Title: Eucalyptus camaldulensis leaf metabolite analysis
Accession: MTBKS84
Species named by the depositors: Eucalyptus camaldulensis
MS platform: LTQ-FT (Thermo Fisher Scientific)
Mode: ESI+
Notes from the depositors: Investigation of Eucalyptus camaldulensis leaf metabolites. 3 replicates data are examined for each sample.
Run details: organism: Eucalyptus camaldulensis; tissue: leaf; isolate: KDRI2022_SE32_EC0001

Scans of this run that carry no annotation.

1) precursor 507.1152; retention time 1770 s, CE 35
HIGH (over 50%):
235.0991; 337.1413
MID (15 to 50%):
489.1165
LOW (up to 15%):
193.1305; 206.1505; 217.0718; 259.1094; 283.0924; 289.1198; 301.1978; 319.1435; 355.1091; 453.1319; 471.1297

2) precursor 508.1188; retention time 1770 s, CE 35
HIGH (over 50%):
235.1296; 236.1137; 338.1223
MID (15 to 50%):
337.1474; 490.1205
LOW (up to 15%):
153.0454; 193.1264; 206.1313; 207.1797; 217.0942; 218.1591; 256.0803; 259.1007; 260.1278; 278.8287; 283.0798; 284.1450; 290.1325; 297.0356; 301.1425; 302.1826; 315.0251; 319.0660; 320.1331; 355.0787; 356.1663; 454.0049; 472.1371; 473.0667; 491.0834

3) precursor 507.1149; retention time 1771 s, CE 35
HIGH (over 50%):
235.0826; 337.1183
MID (15 to 50%):
489.1634
LOW (up to 15%):
193.1483; 206.0681; 217.1309; 255.0790; 259.1023; 283.1738; 289.1888; 301.1622; 319.1664; 355.1020; 471.1762

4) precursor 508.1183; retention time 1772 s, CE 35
HIGH (over 50%):
235.0991; 236.0952; 337.1805; 338.1394
MID (15 to 50%):
314.9938; 490.1043; 490.9158
LOW (up to 15%):
153.0511; 171.1113; 193.1056; 194.1203; 206.1258; 207.0725; 217.0831; 218.1456; 259.0753; 260.1096; 279.1197; 283.2335; 284.1011; 289.1197; 290.1678; 297.0750; 301.0542; 302.0720; 319.1369; 320.1362; 355.1200; 356.0692; 454.0359; 455.0793; 472.1461; 473.0357; 489.4789

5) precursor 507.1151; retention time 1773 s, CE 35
HIGH (over 50%):
235.0986; 337.2018
MID (15 to 50%):
489.0912
LOW (up to 15%):
153.0885; 193.1469; 206.1039; 217.0650; 255.0962; 259.0894; 283.1127; 289.1851; 301.1909; 319.1178; 355.1001; 453.0288; 471.0969

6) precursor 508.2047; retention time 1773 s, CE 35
HIGH (over 50%):
235.0783; 236.0518; 315.0502; 338.1681; 490.0814
MID (15 to 50%):
337.1267; 490.9063
LOW (up to 15%):
153.0518; 171.0717; 193.1068; 194.0512; 206.0601; 207.1508; 217.0638; 218.1615; 259.1357; 260.1021; 279.0365; 283.0701; 284.1631; 296.9265; 301.0598; 302.1457; 319.1434; 320.1696; 355.1402; 356.1713; 454.0679; 455.1383; 472.2946; 473.1668

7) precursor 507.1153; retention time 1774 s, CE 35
HIGH (over 50%):
235.0915; 337.1046
MID (15 to 50%):
489.0691
LOW (up to 15%):
153.1749; 193.1901; 206.0959; 217.1956; 255.1484; 259.0933; 283.1840; 289.0932; 301.0520; 319.1189; 355.1335; 453.1038; 471.1134

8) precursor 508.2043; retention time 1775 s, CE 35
HIGH (over 50%):
235.0960; 236.1606; 315.0089; 338.1270; 490.1463; 490.9978
MID (15 to 50%):
337.1721; 473.0823
LOW (up to 15%):
153.0119; 171.1350; 177.0651; 193.1313; 194.1188; 206.1291; 207.1477; 217.0418; 218.1763; 259.1111; 260.1241; 278.9868; 283.2014; 284.1412; 297.1880; 301.3591; 302.2187; 319.1989; 320.1959; 321.0676; 355.1378; 356.1399; 454.3190; 455.2631; 472.3259

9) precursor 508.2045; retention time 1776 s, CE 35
HIGH (over 50%):
315.0171; 338.1460; 490.9024
MID (15 to 50%):
235.0890; 236.1683; 337.1886; 473.1509; 490.0195
LOW (up to 15%):
153.1022; 171.1241; 193.2123; 194.0999; 206.1208; 207.1034; 217.0880; 218.1090; 259.1261; 260.1801; 261.0628; 267.1313; 279.0637; 283.0580; 284.1191; 297.1401; 301.0699; 302.1795; 319.2093; 320.1308; 355.0836; 356.1516; 426.7292; 454.0321; 455.2658; 472.2761

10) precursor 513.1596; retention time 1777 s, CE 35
HIGH (over 50%):
451.1838; 467.1370
MID (15 to 50%):
337.1767; 355.0949; 495.1287
LOW (up to 15%):
199.0821; 353.2155

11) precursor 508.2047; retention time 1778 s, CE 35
HIGH (over 50%):
315.0642; 490.9703
MID (15 to 50%):
235.0783; 236.1094; 337.1762; 338.1393; 473.1395; 490.1473
LOW (up to 15%):
153.0330; 171.0370; 176.9520; 206.2299; 217.0800; 218.1660; 259.0632; 260.1540; 279.0388; 283.1659; 284.1064; 296.9523; 302.0924; 319.1503; 320.1422; 321.0694; 355.1674; 356.2305; 454.1902; 455.1576; 472.2998

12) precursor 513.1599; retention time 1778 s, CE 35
HIGH (over 50%):
451.1470; 467.1683
MID (15 to 50%):
355.1177; 495.1417
LOW (up to 15%):
199.1021; 295.1300; 337.0923; 353.1070

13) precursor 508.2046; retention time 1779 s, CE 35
HIGH (over 50%):
315.0306; 490.8952
MID (15 to 50%):
235.0824; 236.0836; 338.2088; 473.1282; 490.1603
LOW (up to 15%):
153.1247; 171.1162; 206.1499; 207.1766; 217.1600; 218.1842; 259.0855; 260.1066; 261.1051; 279.0458; 283.2487; 284.0720; 297.1611; 302.2228; 320.0898; 321.0718; 337.1594; 355.1946; 356.0877; 427.0698; 454.1688; 455.1461; 472.2890

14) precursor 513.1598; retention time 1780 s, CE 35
HIGH (over 50%):
451.1694; 467.1579
MID (15 to 50%):
355.1661; 495.1348
LOW (up to 15%):
199.1025; 295.0508; 337.0825; 353.0720

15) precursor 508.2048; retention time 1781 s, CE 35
HIGH (over 50%):
315.0178; 490.8631
MID (15 to 50%):
235.0658; 236.0918; 337.1921; 338.2092; 473.1452; 490.0956
LOW (up to 15%):
153.1178; 171.1160; 193.1299; 207.2039; 217.1165; 218.0756; 259.1808; 260.1296; 279.0915; 283.1143; 284.0869; 297.0887; 302.1577; 319.3155; 320.2462; 321.0045; 355.1006; 356.0723; 427.1704; 454.1952; 455.1631; 462.2046; 472.3371; 498.7996

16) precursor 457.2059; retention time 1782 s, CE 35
HIGH (over 50%):
351.1762; 413.2053; 439.2117
MID (15 to 50%):
273.1711; 291.2039; 295.1690; 371.1488; 385.0703; 411.2007
LOW (up to 15%):
171.0426; 199.0352; 208.9863; 263.8817; 277.1720; 287.3022; 289.0155; 292.1845; 305.2670; 308.9055; 317.3271; 337.1769; 345.0919; 352.0654; 369.1488; 372.2477; 375.7003; 387.2687; 395.2677; 397.0871; 398.3504; 399.1607; 421.3109; 422.1402; 429.1201; 440.1141; 448.2691

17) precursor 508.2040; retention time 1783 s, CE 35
HIGH (over 50%):
315.1354; 490.8594
MID (15 to 50%):
235.0995; 236.2027; 337.1223; 338.1877; 355.1216; 356.1646; 473.0787; 490.0564
LOW (up to 15%):
153.1170; 171.1741; 193.1124; 194.1911; 205.9929; 217.1681; 218.1213; 259.1223; 260.1033; 279.1219; 283.1045; 284.1833; 297.0888; 301.0911; 302.1637; 320.1534; 320.8631; 328.1309; 346.0874; 426.9397; 431.4765; 454.1379; 455.1196; 462.2801; 472.2787; 499.5258

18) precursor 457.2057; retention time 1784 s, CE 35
HIGH (over 50%):
413.1464; 439.2513
MID (15 to 50%):
273.1395; 291.1972; 295.2725; 351.2260; 371.2933; 385.2023; 411.2353
LOW (up to 15%):
171.1728; 207.0548; 217.1044; 227.0340; 245.0307; 277.1805; 289.0374; 305.0102; 309.1810; 337.1700; 345.2143; 350.3500; 352.2317; 364.9181; 366.8442; 369.2367; 372.1566; 375.9245; 386.3631; 387.3175; 395.1813; 397.2166; 421.2573; 422.0297; 430.8911; 440.1415; 448.0003

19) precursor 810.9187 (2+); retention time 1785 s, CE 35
HIGH (over 50%):
680.0900; 736.5687
MID (15 to 50%):
666.0697; 788.1274; 1164.5322
LOW (up to 15%):
308.2321; 421.2057; 439.2482; 456.2111; 538.3256; 555.3570; 609.2575; 611.6736; 626.3148; 680.9839; 722.4105; 723.1250; 727.3469; 728.0211; 737.3929; 779.1807; 780.2774; 788.8623; 793.1309; 794.0201; 801.6812; 994.4299; 995.3797; 1065.4808; 1066.5021; 1136.4548; 1165.5482; 1166.4792; 1221.5322; 1222.5188; 1358.6476

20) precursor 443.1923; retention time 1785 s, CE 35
HIGH (over 50%):
281.2242; 399.1931; 425.2180
MID (15 to 50%):
263.1633; 383.1044; 397.2635
LOW (up to 15%):
203.1128; 227.2791; 233.2499; 261.2185; 287.1573; 291.2023; 295.2567; 303.1731; 305.1388; 317.1263; 323.1944; 341.1284; 343.2494; 353.3109; 355.2787; 356.1089; 357.1736; 361.1592; 361.9402; 369.3047; 371.0529; 373.3760; 376.8393; 381.4009; 385.2870; 394.9530; 407.2959; 413.0605; 426.1434; 433.8241

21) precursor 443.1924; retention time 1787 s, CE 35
HIGH (over 50%):
399.2453; 425.2062
MID (15 to 50%):
263.1433; 281.1897; 383.2733; 397.2691
LOW (up to 15%):
216.8988; 233.2225; 245.2513; 261.0997; 280.2890; 287.1834; 295.2033; 305.1941; 311.2189; 321.3148; 322.8826; 341.1974; 351.0665; 353.1018; 355.1495; 357.3546; 361.7070; 368.8052; 369.4533; 371.1030; 373.1137; 380.4197; 381.2207; 385.2428; 398.2742; 407.0052; 413.3771; 415.1020; 426.6512; 433.9121

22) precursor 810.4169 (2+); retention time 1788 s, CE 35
HIGH (over 50%):
736.5784
MID (15 to 50%):
679.8589; 680.5240; 1164.5089
LOW (up to 15%):
308.2038; 421.2723; 439.2021; 456.2638; 538.4225; 555.3837; 626.2798; 666.0101; 667.0117; 671.1877; 722.6342; 723.5610; 727.6746; 728.4543; 737.3898; 780.4261; 787.8755; 788.5511; 793.1616; 794.0684; 801.6381; 994.4062; 995.4357; 1065.4652; 1066.4822; 1136.5176; 1165.5529; 1166.4985; 1221.5300; 1222.5514; 1358.6351

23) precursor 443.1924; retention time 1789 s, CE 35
HIGH (over 50%):
281.2190; 399.2071; 425.1989
MID (15 to 50%):
263.1496; 287.2290; 381.2977; 383.1770; 385.2366; 397.2559
LOW (up to 15%):
197.1585; 239.2165; 269.2575; 289.0003; 295.2115; 303.1897; 304.9502; 311.3285; 317.0628; 323.1653; 325.0980; 329.2318; 339.3077; 341.1738; 342.9923; 353.1118; 357.2186; 362.8250; 367.0167; 369.4063; 371.0902; 373.2746; 377.2893; 398.4150; 413.1304; 426.3835; 434.3442

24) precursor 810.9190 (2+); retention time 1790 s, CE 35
HIGH (over 50%):
680.0535; 736.5992
MID (15 to 50%):
788.0978; 1164.4954
LOW (up to 15%):
308.1747; 421.2582; 439.2410; 456.3140; 538.2312; 555.2877; 626.3729; 657.5419; 666.0353; 667.0237; 671.3806; 680.9449; 722.6343; 723.4696; 727.3796; 728.0270; 737.4729; 780.2058; 788.9901; 792.7843; 793.5964; 801.3575; 802.1368; 994.4747; 995.4609; 1065.4677; 1066.4818; 1165.5793; 1166.6493; 1221.6014; 1222.6143; 1358.6066

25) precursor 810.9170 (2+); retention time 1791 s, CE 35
HIGH (over 50%):
680.0521; 736.5644
MID (15 to 50%):
788.0938; 1164.5703
LOW (up to 15%):
308.2377; 421.2896; 439.2092; 456.2442; 538.2700; 555.3500; 626.3986; 666.0743; 666.9715; 671.1555; 680.9122; 681.6342; 722.6602; 723.4837; 727.7147; 728.5981; 737.4394; 780.5289; 788.8911; 793.1767; 794.0629; 801.5746; 994.4871; 995.3874; 1065.4971; 1066.5389; 1136.5795; 1165.5833; 1166.6030; 1221.5668; 1222.5337

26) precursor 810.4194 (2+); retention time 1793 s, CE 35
HIGH (over 50%):
736.5933
MID (15 to 50%):
680.0712; 1164.5431
LOW (up to 15%):
308.2302; 421.3201; 439.1960; 456.3035; 538.3217; 555.2936; 609.3730; 611.6338; 626.3299; 665.8483; 666.5610; 680.9999; 722.6046; 723.5856; 727.9971; 737.4666; 780.3729; 787.8181; 788.5797; 793.1667; 794.0381; 801.6757; 994.4353; 995.4581; 1065.4830; 1066.5049; 1165.5442; 1166.5564; 1221.5576; 1222.6401; 1358.6173; 1359.6151

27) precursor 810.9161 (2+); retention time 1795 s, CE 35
HIGH (over 50%):
736.5777
MID (15 to 50%):
680.0599; 788.1805; 1164.5106
LOW (up to 15%):
308.2768; 421.2177; 439.2628; 456.3203; 538.3623; 555.2446; 666.0704; 666.9543; 680.9822; 722.6431; 723.5721; 727.6577; 728.3710; 737.4794; 780.4609; 789.0734; 793.1338; 794.0657; 801.6119; 994.4489; 995.5000; 1065.4456; 1066.4620; 1165.5493; 1166.6809; 1221.5563; 1222.6230

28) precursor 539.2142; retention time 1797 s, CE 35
HIGH (over 50%):
391.2043; 409.1722; 521.2479
MID (15 to 50%):
350.2330; 377.2709; 435.4328; 449.1676; 462.4665; 493.2327; 509.2776
LOW (up to 15%):
225.2781; 289.0789; 311.0039; 315.1315; 333.2258; 337.1528; 345.6526; 349.2528; 365.0646; 369.1333; 371.1118; 373.1640; 387.2125; 393.2410; 405.0979; 406.8553; 417.6829; 451.1843; 453.4556; 477.3664; 479.2376; 491.3035; 495.1107; 503.0782; 507.1443; 529.9757

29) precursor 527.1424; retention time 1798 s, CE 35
HIGH (over 50%):
509.2513
MID (15 to 50%):
351.1634; 365.1271; 427.1224; 467.1123
LOW (up to 15%):
199.2243; 263.0485; 297.1382; 305.0425; 333.1332; 335.2092; 347.1354; 359.1237; 361.0690; 369.1902; 373.2094; 375.2471; 394.4192; 395.2803; 407.2699; 409.1179; 411.2513; 414.4435; 437.2041; 441.0431; 451.2325; 453.3486; 465.2167; 469.3255; 470.7925; 481.2596; 483.0552; 491.2360; 496.7462; 504.8056; 512.1498

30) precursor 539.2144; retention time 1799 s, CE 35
HIGH (over 50%):
391.2056; 409.2324; 435.4951; 521.1537
MID (15 to 50%):
333.0717; 369.2696; 377.2883; 381.4620; 387.1546; 417.4232; 426.5002; 451.2094; 493.1883
LOW (up to 15%):
225.2869; 229.1455; 269.1270; 288.8891; 297.1533; 317.1309; 355.1240; 359.0760; 365.2068; 393.1254; 405.2554; 423.2449; 448.9288; 477.3559; 479.3361; 481.5377; 482.8711; 495.3156; 502.9194; 507.2029; 509.5901; 522.2024; 529.7286

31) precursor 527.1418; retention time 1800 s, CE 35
HIGH (over 50%):
509.2214
MID (15 to 50%):
351.2528; 365.2668; 427.2241
LOW (up to 15%):
279.3469; 305.1853; 335.1181; 347.3161; 349.2542; 355.0304; 359.2271; 361.2949; 364.3249; 369.1678; 375.2371; 380.7427; 393.3622; 397.3873; 405.2469; 410.3771; 411.3901; 414.3051; 437.0468; 451.0118; 453.2060; 455.2134; 462.9427; 466.9890; 469.2523; 481.1206; 483.4249; 491.2872; 495.4992; 496.8203; 513.0132; 517.8377

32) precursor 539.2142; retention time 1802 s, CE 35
HIGH (over 50%):
391.0498; 409.2117; 426.3282; 462.6620; 521.1585
MID (15 to 50%):
345.0851; 345.7300; 359.2859; 369.0006; 377.1744; 387.2234; 411.1201; 417.6818; 451.2073; 490.9888; 493.1581; 495.2664; 530.0651
LOW (up to 15%):
225.1208; 288.9422; 289.6890; 354.2435; 355.2632; 365.2025; 372.2500; 382.3006; 396.9205; 407.2549; 423.2408; 448.5416; 453.9757; 477.3143; 479.2800; 503.0922; 507.2067; 508.1780

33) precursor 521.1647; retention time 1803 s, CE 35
HIGH (over 50%):
337.0790
MID (15 to 50%):
207.1469
LOW (up to 15%):
175.0862; 185.1105; 205.1628; 208.1283; 211.1995; 276.7540; 309.1383; 315.0270; 319.3184; 328.0270; 338.1887; 341.1743; 347.8791; 351.1429; 355.0847; 359.1951; 369.2098; 409.2652; 424.8137; 440.2366; 461.2422; 476.8840; 493.1851; 503.2094; 511.5836

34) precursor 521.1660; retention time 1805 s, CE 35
HIGH (over 50%):
337.0812
MID (15 to 50%):
207.0927
LOW (up to 15%):
166.8526; 175.0541; 185.1761; 319.3021; 338.1798; 341.1484; 351.2067; 355.0825; 359.0116; 363.3676; 367.2783; 369.2833; 375.3019; 401.2664; 408.4827; 411.2641; 428.8749; 439.3998; 445.1404; 446.1790; 461.1226; 462.3550; 463.3110; 475.6808; 477.3084; 503.2035; 512.0137; 512.6971

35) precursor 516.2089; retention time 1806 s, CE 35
HIGH (over 50%):
315.0510; 394.3819; 498.3008; 506.8968
MID (15 to 50%):
354.0974; 412.3262; 442.2859; 456.4072; 470.2379; 499.2571
LOW (up to 15%):
188.2170; 296.9514; 333.0745; 355.1705; 359.2079; 363.1100; 364.0844; 365.2609; 367.2397; 370.1046; 374.0659; 375.2334; 383.2960; 385.1349; 386.2180; 417.1914; 431.3444; 434.4448; 445.2221; 455.4594; 457.7836; 484.0649; 491.7088; 493.1932; 497.3266; 501.2175

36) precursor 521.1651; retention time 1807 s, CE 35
HIGH (over 50%):
337.0532
MID (15 to 50%):
207.1787; 503.2403
LOW (up to 15%):
175.0894; 185.1039; 192.1649; 205.1312; 208.1505; 270.7184; 272.1753; 279.0394; 305.0235; 319.0768; 338.0946; 341.1205; 351.2433; 355.1767; 356.1389; 359.1172; 369.1224; 370.1559; 382.6750; 433.5038; 436.9661; 440.2065; 442.8088; 458.1605; 461.2415; 475.1969; 477.2485; 485.3867; 497.1514; 504.1270; 511.8616; 512.7844

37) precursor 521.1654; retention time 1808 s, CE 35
HIGH (over 50%):
337.0758
MID (15 to 50%):
207.1787; 503.2524
LOW (up to 15%):
175.1897; 185.1573; 192.1992; 205.1342; 293.3137; 308.9084; 319.6857; 333.2385; 338.1477; 351.2363; 355.2062; 359.3493; 367.1671; 369.1930; 370.2678; 389.3820; 407.0889; 409.1609; 424.8517; 433.6675; 442.8875; 446.1956; 452.8206; 461.3224; 463.2589; 475.1482; 477.2982; 485.0616; 489.2932; 491.1531; 493.4146; 504.4904; 511.8013

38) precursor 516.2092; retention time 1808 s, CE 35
HIGH (over 50%):
314.9509; 498.5049
MID (15 to 50%):
354.2654; 355.2896; 493.1850; 507.0539
LOW (up to 15%):
188.2155; 238.1304; 279.1751; 296.8551; 317.1530; 335.2579; 336.2734; 353.0211; 359.1530; 368.1813; 369.2922; 384.0497; 385.2985; 390.4467; 394.3053; 402.2770; 422.0762; 430.3974; 439.6920; 450.4692; 456.1876; 457.0990; 458.3522; 462.7590; 470.1668; 472.3390; 480.2031; 481.3201; 489.2461; 491.0811

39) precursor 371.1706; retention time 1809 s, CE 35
HIGH (over 50%):
209.1513
LOW (up to 15%):
201.0617; 203.1289; 353.0991

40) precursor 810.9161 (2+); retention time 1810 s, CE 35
HIGH (over 50%):
736.5845
MID (15 to 50%):
679.8757; 680.4764; 788.0930; 1164.4988
LOW (up to 15%):
308.1791; 421.1994; 439.2133; 456.2548; 538.2774; 555.2728; 609.2910; 626.2928; 666.0480; 666.9465; 671.2170; 681.6335; 722.6735; 727.7036; 728.4750; 737.4476; 789.0092; 792.7275; 793.5363; 801.6844; 994.5497; 995.6334; 1065.5029; 1066.4785; 1136.6635; 1165.5424; 1166.5264; 1221.5388; 1222.5479; 1358.6495
